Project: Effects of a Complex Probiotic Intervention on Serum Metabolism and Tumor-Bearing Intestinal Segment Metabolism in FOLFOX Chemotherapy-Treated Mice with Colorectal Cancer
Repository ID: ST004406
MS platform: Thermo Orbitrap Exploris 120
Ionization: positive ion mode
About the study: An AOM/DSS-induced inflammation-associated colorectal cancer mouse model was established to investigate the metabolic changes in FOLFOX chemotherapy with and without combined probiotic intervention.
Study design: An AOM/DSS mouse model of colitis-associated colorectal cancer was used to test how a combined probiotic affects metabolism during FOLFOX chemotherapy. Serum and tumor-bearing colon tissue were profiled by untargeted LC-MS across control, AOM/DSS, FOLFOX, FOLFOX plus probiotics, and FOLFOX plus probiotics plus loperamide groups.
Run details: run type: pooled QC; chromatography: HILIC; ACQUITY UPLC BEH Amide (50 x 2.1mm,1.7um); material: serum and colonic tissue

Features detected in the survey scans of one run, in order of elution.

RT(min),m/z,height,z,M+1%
0.98,156.138,7.7e4,-,-
0.99,151.061,1.4e6,-,-
0.99,138.055,6.9e5,-,-
0.99,186.076,5.6e5,-,-
0.99,218.211,1.9e5,-,-
0.99,453.344,1.6e5,-,-
0.99,246.134,1.5e5,-,-
0.99,70.029,1.4e5,-,-
0.99,226.069,1.4e5,-,-
0.99,184.003,1.1e5,-,-
0.99,310.223,1.1e5,-,-
0.99,96.044,1.1e5,-,-
0.99,391.285,8.7e4,-,-
0.99,195.123,8.3e4,-,-
0.99,409.183,7.5e4,-,-
0.99,172.153,7.0e4,-,-
1.00,103.039,1.3e5,-,-
1.00,545.036,8.3e4,-,-
1.01,140.002,6.9e5,-,-
1.01,114.091,5.6e5,-,-
1.01,650.440,4.0e5,-,-
1.01,159.970,1.3e5,-,-
1.01,351.216,1.2e5,-,-
1.01,757.589,9.8e4,-,-
1.01,596.343,9.2e4,-,-
1.01,282.222,6.2e4,-,-
1.02,181.028,3.7e5,-,-
1.02,90.055,3.3e5,-,-
1.02,139.988,2.1e5,-,-
1.02,517.204,1.9e5,-,-
1.02,98.071,1.7e5,-,-
1.02,139.915,1.5e5,-,-
1.02,107.967,1.0e5,-,-
1.02,527.435,9.5e4,-,-
1.02,179.118,8.9e4,-,-
1.02,95.060,6.2e4,-,-
1.03,176.071,1.7e6,1,12
1.03,199.001,1.4e6,1,7
1.03,199.999,6.0e5,-,-
1.03,512.468,4.6e5,-,-
1.03,165.051,3.8e5,-,-
1.03,375.130,3.5e5,-,-
1.03,160.060,3.4e5,-,-
1.03,104.107,2.8e5,-,-
1.03,158.012,2.5e5,-,-
1.03,257.090,2.4e5,-,-
1.03,273.064,1.9e5,-,-
1.03,386.200,1.4e5,-,-
1.03,137.107,1.4e5,-,-
1.03,418.165,1.1e5,-,-
1.03,202.974,1.0e5,-,-
1.03,123.941,8.7e4,-,-
1.03,538.484,6.5e4,-,-
1.04,222.020,8.7e5,-,-
1.04,206.046,6.1e5,-,-
1.04,206.081,1.8e5,-,-
1.04,176.983,1.8e5,-,-
1.04,98.975,1.5e5,-,-
1.04,468.390,7.7e4,-,-
1.05,157.975,3.1e5,-,-
1.05,175.985,2.4e5,-,-
1.05,776.562,1.4e5,-,-
1.05,204.077,1.2e5,-,-
1.05,183.061,9.7e4,-,-
1.05,217.097,8.3e4,-,-
1.05,170.097,7.9e4,-,-
1.06,158.972,3.8e5,-,-
1.06,277.068,1.8e5,-,-
1.06,142.035,1.4e5,-,-
1.06,750.539,1.1e5,-,-
1.06,293.030,1.1e5,-,-
1.06,126.066,1.1e5,-,-
1.06,124.024,1.0e5,-,-
1.06,146.081,9.4e4,-,-
1.06,644.495,8.3e4,-,-
1.06,293.042,6.7e4,-,-
1.08,174.185,1.4e6,1,13
1.08,252.003,1.2e5,-,-
1.08,253.141,1.1e5,-,-
1.08,311.074,9.2e4,-,-
1.08,794.608,7.4e4,-,-
1.09,136.062,5.3e5,-,-
1.09,510.452,2.1e5,-,-
1.09,513.471,1.8e5,-,-
1.09,828.608,1.3e5,-,-
1.09,233.051,1.1e5,-,-
1.09,177.981,1.1e5,-,-
1.09,629.503,7.5e4,-,-
1.09,163.050,6.8e4,-,-
1.09,155.118,6.7e4,-,-
1.10,249.028,3.7e5,-,-
1.10,175.955,1.3e5,-,-
1.10,131.081,1.0e5,-,-
1.10,855.635,1.0e5,-,-
1.10,202.994,9.1e4,-,-
1.10,166.061,8.6e4,-,-
1.11,845.593,2.5e5,1,55
1.11,174.066,1.3e5,-,-
1.11,843.578,1.3e5,-,-
1.11,300.144,1.0e5,-,-
